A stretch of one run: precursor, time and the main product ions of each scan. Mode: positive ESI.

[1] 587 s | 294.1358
strong (>30%): 146.062 130.066 105.039
medium (5-30%): 278.121 276.126 268.123 261.121 175.048 154.067 147.065 133.039 132.041 128.051 120.040 119.024 118.067 117.056 106.069 104.045 103.051 98.018
weak (<5%): 279.218 277.183 275.077 266.113 208.105 190.091 188.075 172.064 148.065 131.057 110.061 102.089 99.018 97.023 92.045

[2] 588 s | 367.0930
strong (>30%): 367.094 365.140 349.086
medium (5-30%): 351.088 350.108 348.098 347.104 331.071 321.072 305.110 303.064 287.085 281.082 279.074 277.088 144.060 131.066 130.064 120.039 108.041
weak (<5%): 365.299 332.072 316.083 310.061 306.106 295.220 293.085 289.104 282.078 278.099 275.109 259.089 186.089 117.059 103.048 101.024

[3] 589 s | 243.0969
strong (>30%): 103.051
medium (5-30%): 130.059 118.063 117.058 116.048 105.065 104.051 102.042 91.050
weak (<5%): 172.090 170.071 145.070 143.059 134.057 131.065 129.053 128.047 119.067 89.037

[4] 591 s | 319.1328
strong (>30%): 317.215 302.103 301.110 290.179 270.096 146.060 130.059 118.052 104.042 103.051
medium (5-30%): 303.121 301.200 300.202 281.086 275.246 275.088 273.132 271.082 190.079 177.131 143.065 134.050 128.096 123.106 121.087 121.023 115.046 113.092 111.120 110.045 109.084 109.022 105.040 100.078 97.019 96.054

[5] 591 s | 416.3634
strong (>30%): 414.335 98.095
weak (<5%): 356.134

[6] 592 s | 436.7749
strong (>30%): 435.137 434.241 434.142 420.179 406.131 391.102 389.106 375.101 374.076 343.146 339.106 335.177 334.137 322.102 319.211 312.138 305.111 302.073 299.088 297.100 295.093 292.065 290.100 286.172 283.075 281.087 277.211 264.070 258.066 159.112 133.087 120.038 117.079 110.061 107.049
medium (5-30%): 249.048

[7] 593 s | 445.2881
strong (>30%): 443.174 265.164 133.084
medium (5-30%): 441.276 429.103 428.142 427.130 426.150 413.116 409.094 408.205 402.161 395.257 384.123 382.139 379.101 371.233 353.205 349.129 328.193 327.202 310.193 309.193 309.088 288.133 283.166 273.078 265.079 130.070 129.071 120.045 108.077 89.056

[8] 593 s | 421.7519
strong (>30%): 103.040
medium (5-30%): 420.150 419.454 419.174 405.191 403.115 402.214 392.193 390.177 386.173 371.130 368.146 343.094 335.065 333.152 332.138 328.128 324.111 298.091 294.164 291.121 287.123 286.135 285.246 277.124 275.116 264.194 259.149 199.889 183.099 146.018 124.114 122.061 120.041 108.052 97.035

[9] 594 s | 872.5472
strong (>30%): 858.521 857.525 856.529 437.130
medium (5-30%): 872.545 761.500 679.115 596.150 585.130 575.939 573.991 573.331 548.327 529.310 528.110 514.137 513.104 495.274 439.255 430.100 422.033 393.072 388.176 387.105 381.135 345.125 341.253 335.967 319.084 303.139 295.035 280.137 266.107 259.122 139.049 107.041

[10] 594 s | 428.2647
strong (>30%): 426.157 133.079 103.038
medium (5-30%): 426.288 413.104 412.323 412.129 410.101 409.286 408.283 408.137 398.296 397.109 393.101 392.103 390.065 377.099 364.287 354.230 353.193 351.090 330.168 327.101 321.094 312.111 310.120 292.091 287.118 279.136 267.093 164.138 132.042 125.053 118.059 104.048 98.093

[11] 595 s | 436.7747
strong (>30%): 435.144 327.195 133.083
medium (5-30%): 434.160 421.111 419.153 418.114 417.145 416.186 407.141 404.090 403.147 400.105 399.191 379.226 378.176 371.230 367.230 361.130 359.088 356.100 345.093 343.090 342.128 329.119 328.151 325.140 314.065 309.194 308.038 302.145 283.170 282.043 152.044 150.046 105.074

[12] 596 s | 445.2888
strong (>30%): 327.199 133.084
medium (5-30%): 443.163 409.109 397.255 389.109 381.137 371.216 366.086 365.142 353.210 338.127 321.115 309.185 309.085 307.165 298.132 293.091 285.137 283.183 281.104 265.142 263.092 260.227 178.112 177.113 131.065 121.055 111.053 98.090 89.059

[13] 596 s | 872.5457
strong (>30%): 857.525 856.532 501.178 495.163 490.167 487.273 471.130 429.038 425.184 376.161 364.084 361.129 359.385 325.102 87.051
medium (5-30%): 727.270 638.128 635.393 585.203 574.365 527.028 483.169 479.210 450.737 427.150 407.179 407.064 399.239 378.037 353.093 350.994 348.015 316.135 314.112 302.130 120.041

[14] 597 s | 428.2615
strong (>30%): 347.099
medium (5-30%): 426.285 426.183 413.319 412.308 412.123 409.141 394.313 381.154 367.143 349.090 348.097 347.228 317.094 303.112 294.118 283.163 278.126 275.100 263.086 258.198 133.078 120.037 103.040 98.086
weak (<5%): 395.097 391.171 390.283 318.086 301.100 287.097 274.094 271.136 269.087 150.126 89.054

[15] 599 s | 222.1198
strong (>30%): 121.063 103.050
medium (5-30%): 146.057 140.045 132.043 131.069 130.063 120.058 118.066 104.053 91.050
weak (<5%): 207.078 149.093 148.073 129.041 122.100 117.052 107.054 106.060 102.051 96.038 94.061 93.063

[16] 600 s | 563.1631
strong (>30%): 503.318 428.116 427.114 426.109 372.119 371.127 370.111 344.109 327.129 326.119 120.041
medium (5-30%): 547.332 546.112 529.274 501.133 500.202 413.139 404.094 384.099 356.100 354.117 352.097 341.113 339.070 321.136 318.097 309.111 305.108 304.118 298.120 287.139 284.099 278.148 271.096 111.049 94.059

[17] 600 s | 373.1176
strong (>30%): 371.115 356.106 355.093 354.137 283.098 132.047 120.042
medium (5-30%): 334.990 332.122 328.096 326.125 320.082 317.079 316.142 313.099 312.141 311.115 298.271 297.126 285.091 280.084 275.202 262.073 261.186 258.131 255.067 254.986 250.041 174.067 146.019 114.099 113.088 111.052 109.057 108.085 105.035

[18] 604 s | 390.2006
strong (>30%): 388.137 374.122 373.161 371.099 355.206 352.110 291.191 149.025 109.059
medium (5-30%): 375.163 372.134 370.127 351.082 344.112 343.133 316.184 309.197 309.071 293.248 287.087 281.102 273.092 272.179 267.103 259.111 137.063 130.043 123.113 121.025 120.060 110.057 105.081 104.042 103.046 96.064 93.068

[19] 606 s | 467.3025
strong (>30%): 353.217 133.085
medium (5-30%): 465.158 459.268 452.152 451.116 449.145 447.275 447.184 441.279 434.181 431.233 415.252 397.240 389.104 372.216 371.218 356.136 354.220 334.068 332.129 331.120 329.136 327.202 325.136 315.081 309.200 307.128 303.129 300.098 283.174 265.157 177.112 120.037 117.090 89.059

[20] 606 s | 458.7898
strong (>30%): 457.228 456.149 423.155 414.115 327.105 295.124 133.091 120.051
medium (5-30%): 444.174 443.113 441.140 440.096 430.146 425.116 412.291 381.136 378.082 371.212 354.143 350.131 349.124 343.128 328.092 321.099 300.112 297.064 294.248 294.156 293.145 276.094 265.144 261.100 257.031 117.078 105.067 103.068

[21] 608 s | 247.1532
strong (>30%): 120.078 103.051
medium (5-30%): 121.087 118.066 113.033 105.069 104.052 91.049
weak (<5%): 174.129 130.059 129.065 119.067 117.066 115.050 114.037 106.076 100.074

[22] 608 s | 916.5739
strong (>30%): 901.529 856.593 714.272 713.258 673.205 578.241 574.096 566.253 535.158 534.157 529.269 525.025 517.133 514.243 512.122 511.212 509.119 494.186 474.145 457.165 442.186 433.174 415.075 405.228 401.175 397.110 385.139 379.177 374.074 355.223 344.102 313.992 308.064 290.211 289.052 263.138

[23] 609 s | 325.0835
strong (>30%): 105.069
medium (5-30%): 164.107 122.094 103.052

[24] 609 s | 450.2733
strong (>30%): 448.291 448.156 434.123 432.212 432.115 430.313 430.207 417.127 416.222 390.132 386.110 377.132 371.098 363.245 360.133 354.129 344.120 339.052 315.109 313.085 296.147 288.098 286.151 281.091 278.109 272.112 269.134 267.112 191.090 133.082 122.091 108.044 105.065 103.040 102.026
medium (5-30%): 252.070

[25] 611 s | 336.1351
strong (>30%): 318.118 277.097 259.083
medium (5-30%): 336.134 334.125 320.120 319.146 317.106 316.086 301.114 300.103 288.087 283.180 279.104 278.104 274.092 270.063 260.087 157.097 156.064 130.073 120.046 116.043 105.061 104.041
weak (<5%): 332.963 302.147 302.050 292.041 291.168 277.242 258.087 210.066 136.053 121.053 92.049

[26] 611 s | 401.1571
strong (>30%): 385.131 384.136
medium (5-30%): 401.160 386.135 383.213 383.120 367.113 366.122 358.144 340.148 338.125 311.118 182.081
weak (<5%): 399.192 382.134 381.108 356.145 341.175 339.109 337.174 336.111 323.118 322.121 321.124 312.124 306.853 297.202 297.062 295.124 287.073 274.127 271.080 118.032 116.046 115.051 105.064

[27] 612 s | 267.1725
strong (>30%): 267.170 251.112 142.121 132.047 131.855 118.061 116.104 115.046 111.039 105.069 100.071 95.051
medium (5-30%): 236.086 167.064 152.001 134.057 132.171 130.994 122.026 105.011 104.050

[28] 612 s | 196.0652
strong (>30%): 132.044 105.028 104.047
medium (5-30%): 178.070 124.073 121.059 120.067 117.078 111.981 98.052 95.045
weak (<5%): 104.954

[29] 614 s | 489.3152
strong (>30%): 487.147 309.188 133.082
medium (5-30%): 485.294 474.285 472.168 471.141 455.138 430.191 415.244 400.090 397.219 394.189 371.219 367.103 354.035 353.214 351.085 350.119 328.210 327.200 324.111 321.099 312.202 306.080 303.074 292.116 283.165 270.112 264.107 177.114 160.064 134.070 131.072 113.059 105.067

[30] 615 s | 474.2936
strong (>30%): 456.116 297.095 269.089 120.042 103.035
medium (5-30%): 472.281 472.164 459.266 458.139 457.116 455.131 454.179 441.342 439.150 428.120 415.256 396.161 391.159 378.132 354.117 352.136 343.107 342.094 323.114 322.088 317.070 313.100 306.119 301.108 300.106 298.093 289.094 280.117 137.064 121.027 105.057

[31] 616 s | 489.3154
strong (>30%): 133.084
medium (5-30%): 487.192 474.134 473.144 471.177 470.133 469.150 456.128 454.171 452.128 446.128 428.214 415.250 397.244 373.958 372.103 371.224 364.081 353.210 345.107 337.126 327.194 309.196 295.140 290.058 286.111 283.168 274.093 268.095 265.157 257.126 134.083 131.074 117.088 105.065 89.057

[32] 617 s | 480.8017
strong (>30%): 479.166 133.085
medium (5-30%): 478.171 465.143 464.184 463.144 462.169 461.179 460.126 449.143 448.159 400.100 399.115 391.134 351.135 343.216 337.055 327.208 325.189 319.075 316.081 310.856 309.188 298.127 289.122 286.086 285.996 278.087 264.076 259.084 253.100 251.056 177.115 144.045 130.039 99.037

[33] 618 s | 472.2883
strong (>30%): 470.190 457.134 456.226 456.118 428.121 309.190 297.097 133.086 118.060 114.049
medium (5-30%): 454.194 425.121 397.123 391.431 359.143 356.115 354.156 351.235 347.130 337.151 321.162 317.108 303.049 292.107 287.101 283.173 279.075 271.099 269.103 169.047 160.033 146.071 132.040 120.042 103.038 95.089

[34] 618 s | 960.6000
strong (>30%): 960.603 945.543 944.546 910.305 811.375 733.207 679.274 602.199 601.184 595.088 580.145 555.120 552.150 502.108 499.171 485.106 484.265 472.115 374.101 365.155 357.045 347.124 321.091 317.106 302.052 294.136 293.000 282.073 271.117 259.064 121.108
medium (5-30%): 731.222 511.139 448.095 415.097 277.104

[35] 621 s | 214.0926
strong (>30%): 120.043
medium (5-30%): 156.096 156.013 143.102 141.045 131.113 130.065 128.055 121.025 119.078 117.056 116.060 115.054 114.091 111.016 105.032 104.049 103.053 102.037 95.078 92.044 91.060
weak (<5%): 137.063 115.857 114.970 114.031 110.051

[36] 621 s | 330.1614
strong (>30%): 328.258 328.136 315.190 313.088 312.149 304.177 299.091 297.148 293.048 290.064 286.950 286.140 285.102 280.097 277.082 269.077 268.194 261.084 258.108 256.089 152.940 146.039 145.069 136.075 132.083 127.068 123.093 120.040 117.013 115.055 112.093 106.098 105.079 99.021 96.073 95.046

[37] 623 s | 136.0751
strong (>30%): 120.043 92.047
medium (5-30%): 120.355 94.198

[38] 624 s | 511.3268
strong (>30%): 309.186 133.085
medium (5-30%): 509.234 485.292 485.121 478.108 464.144 441.280 438.129 415.249 413.140 399.246 397.233 371.226 358.085 353.222 334.138 329.084 327.199 321.090 316.157 311.198 301.103 298.150 289.106 283.166 281.086 270.732 267.075 265.169 114.060 89.060

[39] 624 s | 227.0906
strong (>30%): 140.048
medium (5-30%): 185.069 141.052 113.037
weak (<5%): 213.083 167.059 166.054 129.049 116.051 115.051 114.035

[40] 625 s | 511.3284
strong (>30%): 397.245 353.220 309.183 133.082
medium (5-30%): 509.202 496.174 485.281 481.153 441.264 388.246 372.009 371.210 354.070 352.200 328.192 327.199 316.157 313.104 310.131 303.135 298.164 293.137 283.169 280.080 268.084 267.075 249.120 134.085 130.061 120.049 113.058 89.057

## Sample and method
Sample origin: Streptomyces
Instrument: micrOTOF-Q II
Preparation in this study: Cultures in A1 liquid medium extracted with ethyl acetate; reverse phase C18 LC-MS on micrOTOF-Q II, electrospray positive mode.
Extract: ethyl acetate
Method: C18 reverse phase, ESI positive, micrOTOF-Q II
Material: bacterial culture extract
Medium: A1 liquid medium
Insecticidal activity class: A
Data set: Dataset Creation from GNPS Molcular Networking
